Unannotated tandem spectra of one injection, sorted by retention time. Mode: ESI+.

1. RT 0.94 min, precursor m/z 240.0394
68.999, 13.99 | 92.991, 7.57 | 111.007, 68.36 | 115.039, 53.71 | 120.007, 7.59 | 122.976, 7.57 | 123.081, 7.49 | 124.993, 8.36 | 129.018, 45.53 | 133.049, 7.57 | 139.003, 100.00 | 140.006, 7.07 | 157.014, 7.53 | 157.050, 95.36 | 158.054, 7.92 | 164.071, 6.38 | 168.982, 6.65 | 186.993, 8.45

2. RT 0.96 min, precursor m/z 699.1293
215.022, 53.27 | 233.035, 21.39 | 259.012, 86.47 | 268.019, 55.13 | 277.023, 64.36 | 295.034, 22.80 | 313.059, 30.37 | 331.072, 21.98 | 345.014, 19.97 | 369.041, 49.49 | 371.031, 38.35 | 373.008, 25.32 | 375.060, 25.07 | 417.069, 67.77 | 419.049, 50.44 | 461.059, 28.96 | 479.072, 100.00 | 480.074, 27.88

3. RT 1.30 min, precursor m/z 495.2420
213.074, 39.77 | 221.037, 9.54 | 223.095, 4.53 | 237.111, 4.83 | 241.106, 19.26 | 259.115, 100.00 | 260.119, 22.36

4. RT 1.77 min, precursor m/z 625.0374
477.989, 4.90 | 540.006, 13.01 | 622.029, 100.00 | 623.032, 19.79

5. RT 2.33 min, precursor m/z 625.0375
540.006, 11.53 | 622.029, 100.00 | 623.032, 19.46

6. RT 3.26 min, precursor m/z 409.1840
164.108, 5.36 | 247.058, 5.43 | 272.096, 5.43 | 280.102, 10.33 | 341.243, 5.17 | 371.219, 6.54 | 409.183, 100.00

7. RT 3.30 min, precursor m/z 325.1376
147.090, 10.87 | 173.070, 9.00 | 175.088, 8.08 | 178.061, 9.72 | 184.051, 16.46 | 186.068, 9.57 | 191.081, 100.00 | 192.085, 7.65 | 202.062, 10.29 | 206.064, 5.19 | 214.062, 11.30 | 230.057, 15.15 | 232.072, 21.74 | 234.089, 5.44 | 258.088, 5.34 | 260.071, 10.87 | 306.113, 9.33 | 307.127, 10.68

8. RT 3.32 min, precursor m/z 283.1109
95.062, 3.67 | 97.064, 3.63 | 124.037, 6.39 | 136.091, 7.65 | 150.057, 5.13 | 160.077, 17.21 | 161.079, 3.99 | 185.070, 8.61 | 186.080, 4.46 | 222.076, 4.30 | 223.089, 11.17 | 225.104, 4.74 | 237.103, 8.92 | 242.082, 3.95 | 249.101, 4.06 | 268.082, 6.90 | 281.095, 5.72 | 283.108, 100.00

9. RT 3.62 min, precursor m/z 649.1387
247.066, 4.48 | 331.100, 58.64 | 332.115, 6.15 | 649.136, 100.00

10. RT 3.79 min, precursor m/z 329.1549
123.041, 4.46 | 160.079, 13.60 | 253.098, 100.00 | 254.101, 21.28 | 257.100, 4.27 | 283.108, 10.89 | 329.152, 6.87

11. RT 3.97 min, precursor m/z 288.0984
131.059, 5.82 | 139.004, 6.30 | 157.064, 14.94 | 158.070, 9.44 | 186.066, 7.43 | 198.068, 7.57 | 214.061, 100.00 | 232.071, 30.98 | 233.075, 4.62 | 242.057, 6.60 | 260.065, 10.02

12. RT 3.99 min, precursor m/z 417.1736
124.993, 2.28 | 197.077, 2.64 | 205.095, 3.06 | 209.083, 2.72 | 213.042, 2.22 | 273.128, 3.23 | 355.172, 18.31 | 356.169, 3.15 | 357.121, 3.06 | 357.149, 4.41 | 417.174, 100.00

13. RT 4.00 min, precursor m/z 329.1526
167.060, 23.16 | 169.079, 6.32 | 185.071, 23.16 | 193.077, 5.16 | 195.057, 7.06 | 207.093, 7.42 | 211.086, 61.23 | 212.093, 9.55 | 213.063, 5.52 | 222.081, 5.05 | 235.089, 13.66 | 236.093, 10.16 | 239.083, 40.75 | 240.082, 6.48 | 247.088, 23.86 | 265.097, 13.46 | 283.108, 100.00 | 284.111, 15.70

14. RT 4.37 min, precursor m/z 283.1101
160.074, 13.17 | 172.076, 17.47 | 184.077, 23.60 | 186.055, 21.26 | 196.075, 17.53 | 211.088, 47.61 | 212.094, 69.43 | 223.088, 19.86 | 237.102, 16.55 | 239.082, 56.84 | 240.089, 100.00 | 241.096, 33.45 | 254.080, 13.17 | 255.111, 14.86 | 267.075, 36.28 | 268.081, 18.59 | 281.093, 81.49 | 283.107, 95.90

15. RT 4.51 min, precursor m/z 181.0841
108.003, 31.86 | 122.007, 35.62 | 130.040, 8.65 | 138.967, 7.18 | 165.978, 100.00 | 166.986, 6.54

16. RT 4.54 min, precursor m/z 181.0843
108.003, 31.45 | 122.007, 31.45 | 130.040, 9.37 | 138.967, 8.08 | 165.978, 100.00 | 166.986, 7.24

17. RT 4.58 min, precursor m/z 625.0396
477.989, 4.33 | 540.006, 11.94 | 622.028, 100.00 | 623.031, 19.31

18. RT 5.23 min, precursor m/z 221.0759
109.012, 12.51 | 109.061, 6.59 | 112.993, 5.73 | 114.949, 5.20 | 117.034, 8.11 | 123.079, 5.80 | 134.044, 5.33 | 136.022, 23.39 | 139.007, 7.31 | 145.030, 21.14 | 149.061, 5.99 | 150.037, 53.56 | 175.034, 6.59 | 177.049, 91.16 | 221.075, 100.00

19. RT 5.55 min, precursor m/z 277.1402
81.067, 4.23 | 123.080, 6.67 | 157.099, 4.65 | 173.054, 6.98 | 197.050, 5.24 | 201.047, 100.00 | 202.049, 12.21 | 219.058, 16.87 | 277.143, 4.13

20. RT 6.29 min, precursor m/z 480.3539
123.043, 8.28 | 186.075, 8.69 | 188.092, 8.61 | 204.087, 22.56 | 206.103, 100.00 | 207.106, 14.22 | 265.254, 9.44 | 282.281, 10.21 | 306.282, 10.58 | 324.289, 21.42 | 342.301, 29.83 | 343.305, 8.59 | 426.321, 18.33 | 444.331, 40.14 | 445.334, 16.54 | 462.343, 77.59 | 463.344, 18.80 | 480.354, 18.85

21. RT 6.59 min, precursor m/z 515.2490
86.098, 7.65 | 104.107, 23.62 | 121.062, 5.87 | 123.042, 14.98 | 137.057, 9.33 | 139.077, 9.47 | 171.103, 5.23 | 184.073, 100.00 | 185.074, 5.19 | 195.102, 5.78 | 209.081, 13.51 | 237.109, 8.19 | 255.120, 5.87 | 267.123, 10.06 | 271.114, 10.19 | 335.259, 5.60 | 385.178, 5.01 | 457.241, 5.33

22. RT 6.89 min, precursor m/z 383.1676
95.087, 25.85 | 123.043, 61.04 | 137.060, 19.89 | 162.036, 20.87 | 163.034, 40.16 | 164.082, 22.46 | 180.110, 20.08 | 183.061, 31.01 | 193.087, 23.85 | 197.080, 47.71 | 205.043, 21.47 | 209.080, 29.03 | 219.060, 29.03 | 220.067, 100.00 | 237.107, 23.85 | 255.121, 35.38 | 267.119, 23.25 | 342.021, 95.21

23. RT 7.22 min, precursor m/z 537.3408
121.060, 2.64 | 123.042, 11.35 | 177.091, 4.91 | 193.085, 4.98 | 195.096, 3.76 | 197.081, 4.05 | 209.082, 4.22 | 235.130, 3.71 | 251.127, 3.59 | 265.106, 3.81 | 267.117, 2.69 | 293.136, 5.00 | 295.116, 4.76 | 295.154, 2.54 | 320.196, 2.64 | 323.145, 2.88 | 351.141, 2.69 | 537.342, 100.00

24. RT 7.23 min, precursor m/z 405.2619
99.045, 12.82 | 99.082, 5.41 | 105.070, 4.46 | 115.075, 4.57 | 119.085, 4.57 | 123.042, 4.40 | 123.083, 6.19 | 123.117, 5.96 | 137.096, 7.36 | 139.007, 6.52 | 170.089, 4.46 | 193.082, 7.42 | 197.084, 8.36 | 255.122, 6.02 | 347.257, 5.18 | 349.170, 4.85 | 403.203, 4.29 | 405.263, 100.00

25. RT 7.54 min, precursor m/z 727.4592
97.065, 1.88 | 123.043, 3.13 | 137.058, 2.14 | 181.087, 2.63 | 197.082, 1.82 | 205.082, 2.37 | 207.098, 1.50 | 209.080, 2.84 | 211.092, 1.67 | 223.097, 1.97 | 237.110, 3.33 | 251.127, 1.90 | 271.116, 1.91 | 339.147, 1.50 | 369.155, 1.73 | 413.173, 1.78 | 415.198, 1.53 | 727.461, 100.00

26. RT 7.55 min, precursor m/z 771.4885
123.042, 3.63 | 137.059, 2.99 | 181.083, 3.24 | 184.074, 4.55 | 197.081, 1.94 | 209.081, 3.65 | 211.095, 1.44 | 221.118, 1.24 | 223.092, 1.21 | 237.114, 1.72 | 283.116, 1.60 | 311.148, 1.69 | 327.143, 1.15 | 369.191, 1.16 | 385.182, 1.40 | 413.181, 1.21 | 769.380, 1.22 | 771.487, 100.00

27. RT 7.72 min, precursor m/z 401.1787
97.066, 4.72 | 123.042, 11.58 | 197.079, 6.63 | 399.310, 100.00

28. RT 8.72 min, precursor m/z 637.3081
123.043, 28.34 | 137.060, 16.48 | 165.053, 10.14 | 181.086, 12.29 | 193.085, 18.14 | 197.076, 12.88 | 209.081, 18.68 | 237.112, 15.72 | 279.122, 11.22 | 295.113, 11.33 | 295.151, 11.38 | 323.147, 13.10 | 337.025, 38.21 | 393.085, 46.39 | 525.184, 35.33 | 581.243, 100.00 | 582.248, 39.62 | 637.307, 34.72

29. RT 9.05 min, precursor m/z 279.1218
102.091, 5.72 | 123.079, 8.07 | 124.023, 5.24 | 149.099, 5.48 | 163.072, 5.84 | 167.995, 100.00 | 168.999, 8.13 | 201.048, 6.26 | 202.051, 5.06 | 219.058, 7.53 | 221.115, 6.51 | 277.104, 5.72 | 277.177, 8.92 | 279.122, 18.25

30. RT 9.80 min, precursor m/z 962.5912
681.348, 6.73 | 682.351, 2.62 | 683.363, 6.83 | 684.362, 2.29 | 799.536, 1.50 | 962.591, 100.00

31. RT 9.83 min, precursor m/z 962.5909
681.347, 7.55 | 682.353, 1.89 | 683.364, 6.42 | 684.368, 2.76 | 799.535, 1.56 | 962.591, 100.00

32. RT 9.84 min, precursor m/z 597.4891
95.087, 25.37 | 109.102, 26.64 | 123.042, 39.70 | 123.117, 21.67 | 135.116, 20.04 | 137.057, 23.97 | 181.086, 24.78 | 209.079, 21.03 | 237.111, 36.57 | 251.125, 25.12 | 293.133, 23.45 | 295.114, 23.00 | 295.152, 22.53 | 307.152, 19.12 | 311.148, 26.56 | 323.148, 39.62 | 325.164, 18.20 | 597.486, 100.00

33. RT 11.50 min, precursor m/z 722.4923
439.205, 15.81 | 440.210, 4.17 | 495.267, 80.47 | 496.270, 26.03 | 497.273, 4.50 | 551.329, 100.00 | 552.332, 35.89 | 553.336, 7.50 | 607.392, 95.41 | 608.395, 40.06 | 609.399, 9.59 | 663.455, 65.04 | 664.457, 33.50 | 665.462, 7.08 | 685.437, 20.53 | 686.441, 4.21

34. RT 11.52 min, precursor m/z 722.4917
439.204, 15.78 | 440.210, 4.19 | 495.267, 84.77 | 496.271, 27.88 | 497.273, 5.36 | 551.329, 100.00 | 552.333, 38.23 | 553.336, 5.31 | 607.392, 90.14 | 608.394, 38.11 | 609.398, 6.85 | 663.454, 57.08 | 664.457, 27.61 | 665.459, 6.98 | 685.436, 18.54 | 686.438, 4.54

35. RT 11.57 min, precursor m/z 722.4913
439.205, 15.91 | 440.208, 4.24 | 495.267, 87.50 | 496.270, 27.98 | 497.274, 4.64 | 551.329, 100.00 | 552.333, 36.87 | 553.336, 7.08 | 607.391, 92.29 | 608.395, 39.60 | 609.399, 8.67 | 663.454, 60.79 | 664.457, 30.13 | 665.461, 7.15 | 685.436, 20.00

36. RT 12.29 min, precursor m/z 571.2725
123.043, 100.00 | 137.058, 43.87 | 165.053, 27.22 | 181.084, 54.25 | 183.065, 29.66 | 195.100, 43.38 | 197.081, 50.00 | 209.081, 68.31 | 237.110, 42.97 | 255.118, 32.18 | 267.121, 36.69 | 297.131, 28.54 | 311.147, 49.44 | 313.162, 34.20 | 325.162, 29.32 | 327.140, 27.22 | 329.157, 85.94 | 569.296, 30.57

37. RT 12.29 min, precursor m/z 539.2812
123.042, 48.07 | 137.058, 23.90 | 181.084, 31.54 | 193.084, 21.15 | 195.101, 23.78 | 197.079, 17.42 | 209.078, 27.27 | 223.095, 19.38 | 237.111, 40.16 | 251.126, 18.18 | 279.120, 18.18 | 282.280, 100.00 | 295.115, 28.93 | 295.153, 26.93 | 299.306, 21.94 | 311.147, 18.57 | 537.255, 21.28 | 539.281, 16.17

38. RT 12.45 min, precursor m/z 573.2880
123.042, 100.00 | 137.058, 52.83 | 181.084, 64.79 | 195.100, 37.89 | 197.079, 72.27 | 209.080, 50.15 | 211.095, 35.77 | 235.132, 28.05 | 237.109, 41.94 | 251.126, 43.41 | 255.122, 41.70 | 267.118, 30.76 | 295.151, 30.71 | 311.145, 28.25 | 313.166, 40.87 | 329.158, 81.88 | 571.471, 29.49 | 573.290, 31.20

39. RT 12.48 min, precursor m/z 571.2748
123.043, 100.00 | 137.058, 44.48 | 179.069, 28.81 | 181.085, 45.34 | 193.085, 24.12 | 195.100, 32.98 | 197.079, 44.53 | 209.079, 41.65 | 223.094, 25.98 | 237.111, 31.74 | 251.126, 23.35 | 253.105, 25.76 | 255.120, 28.25 | 295.155, 25.59 | 311.147, 32.01 | 323.146, 28.47 | 325.162, 27.27 | 329.157, 55.32

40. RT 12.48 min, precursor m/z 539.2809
123.042, 100.00 | 177.089, 33.91 | 179.069, 33.67 | 179.106, 26.78 | 181.084, 38.87 | 193.085, 31.37 | 195.101, 28.08 | 209.080, 30.22 | 237.110, 53.37 | 251.126, 26.71 | 267.121, 32.89 | 279.124, 29.64 | 282.282, 73.63 | 295.117, 41.58 | 295.153, 48.41 | 311.149, 32.50 | 537.260, 40.01 | 539.287, 31.57

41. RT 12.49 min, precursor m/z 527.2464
123.043, 100.00 | 137.059, 35.55 | 163.071, 28.30 | 179.069, 25.37 | 181.085, 49.90 | 193.084, 47.97 | 195.098, 31.86 | 209.080, 70.26 | 223.094, 22.80 | 237.111, 29.42 | 251.125, 29.61 | 253.105, 25.42 | 265.105, 26.98 | 267.122, 39.23 | 283.117, 33.91 | 295.152, 28.74 | 329.159, 23.93 | 525.284, 32.18

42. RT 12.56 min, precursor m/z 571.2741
123.042, 100.00 | 137.058, 47.34 | 179.070, 33.67 | 181.084, 46.46 | 193.085, 24.24 | 195.100, 25.44 | 197.078, 38.09 | 209.079, 45.48 | 211.096, 34.86 | 223.095, 29.30 | 237.110, 37.77 | 253.106, 32.01 | 255.120, 27.37 | 267.121, 24.29 | 311.148, 36.47 | 323.146, 26.03 | 329.158, 69.73 | 569.301, 25.02

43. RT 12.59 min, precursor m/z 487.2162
123.042, 65.67 | 137.058, 29.93 | 179.068, 21.15 | 179.104, 20.95 | 181.083, 33.76 | 191.068, 19.20 | 193.085, 46.17 | 195.103, 23.19 | 197.079, 75.73 | 207.102, 22.24 | 209.080, 100.00 | 211.094, 28.12 | 223.096, 51.76 | 237.108, 20.73 | 255.120, 46.80 | 267.121, 35.23 | 283.117, 24.56 | 297.133, 19.64

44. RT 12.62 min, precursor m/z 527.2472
123.041, 100.00 | 137.057, 46.70 | 179.069, 50.05 | 181.084, 68.16 | 193.084, 49.98 | 195.101, 39.36 | 197.078, 40.55 | 209.079, 64.45 | 211.094, 24.49 | 223.096, 38.35 | 235.133, 25.90 | 237.110, 56.35 | 265.106, 23.50 | 267.120, 50.34 | 283.113, 25.76 | 295.150, 25.68 | 329.158, 29.59 | 525.300, 32.50

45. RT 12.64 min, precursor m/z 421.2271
123.042, 60.25 | 146.983, 25.51 | 177.090, 24.06 | 179.067, 31.30 | 193.084, 36.57 | 197.079, 22.09 | 209.079, 27.69 | 223.095, 21.84 | 235.130, 24.63 | 237.111, 42.21 | 277.144, 21.84 | 293.139, 21.58 | 321.145, 45.14 | 361.232, 21.58 | 419.201, 27.17 | 419.277, 56.40 | 419.311, 42.85 | 421.225, 100.00

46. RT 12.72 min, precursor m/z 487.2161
121.064, 21.57 | 123.042, 96.58 | 137.058, 49.51 | 165.055, 19.64 | 181.085, 52.10 | 195.098, 21.75 | 197.080, 47.51 | 209.079, 100.00 | 221.115, 17.90 | 223.095, 26.81 | 237.111, 26.00 | 251.094, 22.57 | 255.120, 20.26 | 267.121, 27.81 | 271.116, 23.63 | 283.116, 36.96 | 297.131, 17.83 | 485.270, 18.14

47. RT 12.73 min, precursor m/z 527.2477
123.042, 100.00 | 137.056, 29.71 | 177.089, 21.88 | 179.069, 34.72 | 181.085, 58.79 | 193.083, 19.90 | 195.098, 29.25 | 197.079, 60.64 | 207.100, 20.46 | 209.080, 74.46 | 223.096, 33.08 | 237.111, 34.16 | 251.126, 31.57 | 267.121, 59.03 | 279.122, 26.61 | 283.115, 42.11 | 295.115, 25.81 | 525.298, 24.91

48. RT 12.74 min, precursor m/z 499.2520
121.063, 28.20 | 123.042, 100.00 | 137.058, 27.39 | 177.088, 24.90 | 179.068, 27.17 | 179.106, 40.77 | 181.084, 50.20 | 193.084, 36.11 | 197.080, 24.74 | 209.080, 38.84 | 221.116, 37.06 | 223.097, 41.33 | 237.110, 63.67 | 251.126, 29.00 | 253.105, 34.59 | 255.119, 33.42 | 267.124, 25.51 | 499.252, 26.68

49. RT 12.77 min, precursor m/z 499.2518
121.064, 19.01 | 123.042, 100.00 | 137.058, 33.62 | 165.054, 22.45 | 179.067, 25.15 | 181.085, 53.47 | 183.062, 18.47 | 193.083, 27.05 | 195.100, 35.52 | 197.080, 33.52 | 209.078, 41.99 | 223.093, 32.18 | 235.130, 27.15 | 237.110, 41.99 | 251.125, 18.51 | 253.105, 31.96 | 255.122, 31.59 | 295.150, 29.54

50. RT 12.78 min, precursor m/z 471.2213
123.043, 100.00 | 137.058, 32.69 | 179.068, 36.82 | 181.084, 55.08 | 193.083, 15.69 | 195.098, 22.62 | 197.080, 49.02 | 207.097, 21.08 | 209.080, 76.71 | 211.092, 18.88 | 223.095, 30.96 | 237.110, 20.01 | 251.090, 17.05 | 251.127, 16.93 | 255.118, 21.31 | 267.122, 36.06 | 281.137, 22.91 | 283.115, 15.62

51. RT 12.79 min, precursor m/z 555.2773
123.043, 100.00 | 137.059, 40.45 | 181.084, 60.89 | 193.084, 59.08 | 195.100, 52.93 | 197.079, 38.48 | 209.078, 49.54 | 223.093, 42.07 | 235.132, 44.24 | 237.111, 59.23 | 251.126, 39.01 | 253.104, 31.91 | 293.135, 37.40 | 295.118, 55.57 | 295.152, 39.70 | 311.147, 34.89 | 425.218, 32.32 | 553.290, 34.01

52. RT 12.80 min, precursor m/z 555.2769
123.042, 100.00 | 137.058, 43.14 | 179.068, 31.37 | 181.084, 45.48 | 193.084, 37.89 | 195.099, 40.62 | 197.079, 54.64 | 209.079, 48.63 | 223.095, 27.51 | 237.111, 72.51 | 251.125, 35.82 | 253.105, 27.78 | 253.144, 27.00 | 295.117, 47.02 | 295.152, 36.28 | 309.134, 27.69 | 311.147, 43.60 | 553.292, 35.38

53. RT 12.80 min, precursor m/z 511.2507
123.042, 100.00 | 137.058, 41.70 | 179.068, 27.81 | 181.084, 40.06 | 193.085, 32.93 | 195.101, 30.54 | 209.078, 61.52 | 223.093, 39.21 | 235.129, 31.35 | 237.109, 49.76 | 251.091, 25.78 | 251.126, 49.63 | 253.104, 32.81 | 265.107, 25.73 | 267.121, 64.26 | 279.122, 25.73 | 509.252, 36.84 | 511.252, 36.52

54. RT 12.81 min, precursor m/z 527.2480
123.043, 100.00 | 137.057, 32.67 | 165.054, 26.05 | 179.068, 30.10 | 181.083, 52.69 | 193.085, 52.78 | 195.101, 31.71 | 197.079, 29.74 | 209.078, 66.85 | 211.095, 23.21 | 221.115, 27.29 | 223.095, 40.21 | 237.109, 34.57 | 251.125, 28.03 | 265.105, 25.51 | 267.120, 59.18 | 283.116, 40.82 | 295.151, 26.59

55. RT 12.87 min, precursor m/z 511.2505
123.043, 87.74 | 137.057, 39.82 | 179.105, 35.99 | 181.084, 42.19 | 193.084, 41.41 | 197.079, 60.06 | 209.079, 100.00 | 223.095, 51.37 | 235.131, 29.96 | 237.111, 69.97 | 249.111, 26.59 | 251.128, 36.57 | 265.141, 30.76 | 267.120, 66.11 | 311.148, 31.35 | 509.243, 28.52 | 509.268, 35.06 | 511.252, 30.69

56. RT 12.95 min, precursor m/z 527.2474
123.042, 100.00 | 177.089, 17.93 | 181.084, 33.20 | 193.084, 34.20 | 195.099, 22.06 | 197.078, 38.23 | 209.079, 61.28 | 223.094, 20.03 | 237.110, 30.74 | 251.128, 24.39 | 267.123, 37.52 | 279.118, 19.06 | 281.138, 25.63 | 283.114, 21.88 | 295.154, 17.08 | 323.145, 19.14 | 325.163, 17.66 | 525.297, 17.40

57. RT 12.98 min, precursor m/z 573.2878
123.042, 100.00 | 137.057, 53.96 | 181.083, 51.51 | 195.101, 38.92 | 197.080, 72.51 | 209.080, 41.89 | 223.095, 26.05 | 237.109, 34.25 | 251.128, 29.47 | 253.106, 25.85 | 255.120, 33.94 | 267.120, 24.65 | 295.154, 22.08 | 311.147, 41.48 | 323.149, 27.54 | 329.157, 67.24 | 571.502, 30.47 | 573.290, 23.44

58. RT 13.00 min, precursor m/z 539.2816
123.042, 100.00 | 137.057, 36.62 | 177.089, 32.98 | 181.084, 50.29 | 193.084, 48.17 | 195.098, 45.61 | 209.080, 40.72 | 221.117, 33.74 | 223.095, 47.07 | 237.110, 66.65 | 251.126, 59.57 | 253.103, 40.67 | 267.120, 44.90 | 282.280, 45.83 | 293.136, 32.15 | 295.118, 34.16 | 295.151, 51.07 | 537.267, 33.98

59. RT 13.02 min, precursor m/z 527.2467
121.063, 23.78 | 123.042, 100.00 | 137.057, 39.70 | 181.084, 54.79 | 193.083, 43.16 | 195.100, 26.76 | 197.079, 48.44 | 209.078, 63.04 | 221.114, 24.43 | 223.094, 24.11 | 237.110, 54.05 | 251.128, 22.42 | 253.104, 27.86 | 255.120, 22.74 | 265.105, 23.78 | 267.120, 36.96 | 283.119, 23.56 | 311.145, 25.73

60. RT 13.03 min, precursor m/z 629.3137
123.042, 100.00 | 137.058, 45.53 | 177.087, 27.83 | 181.085, 54.39 | 193.084, 30.59 | 195.100, 51.56 | 197.079, 52.83 | 209.078, 57.13 | 237.111, 43.75 | 255.120, 53.22 | 267.120, 35.25 | 295.153, 32.32 | 311.149, 55.08 | 313.161, 32.54 | 323.149, 73.68 | 327.141, 59.23 | 329.157, 95.41 | 341.156, 41.11

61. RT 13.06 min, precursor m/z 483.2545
121.063, 24.08 | 123.042, 100.00 | 137.058, 35.06 | 177.090, 23.25 | 179.067, 31.30 | 181.084, 61.82 | 193.084, 33.30 | 195.100, 33.94 | 197.081, 33.37 | 209.079, 42.90 | 221.116, 25.24 | 223.095, 30.10 | 235.132, 31.69 | 237.112, 58.01 | 251.125, 24.48 | 253.105, 23.73 | 295.154, 25.24 | 481.248, 30.79

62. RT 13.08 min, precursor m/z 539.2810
123.042, 100.00 | 137.058, 34.79 | 179.068, 25.17 | 181.085, 50.15 | 193.085, 29.93 | 195.100, 41.26 | 197.079, 38.87 | 209.080, 50.29 | 223.093, 44.07 | 235.131, 25.78 | 237.111, 68.85 | 251.125, 39.67 | 267.120, 36.11 | 282.280, 57.96 | 293.137, 34.74 | 295.115, 39.11 | 295.149, 34.18 | 537.261, 33.86

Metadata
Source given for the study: food metagenome
Acquired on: maXis
Preparation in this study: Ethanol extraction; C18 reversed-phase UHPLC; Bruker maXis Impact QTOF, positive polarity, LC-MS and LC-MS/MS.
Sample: method: C18 RP-UHPLC, maXis Impact, positive mode; food: Plantain; material: food; setting: Amazon food; extract: ethanol
Project: UrbanizationGradient Foods
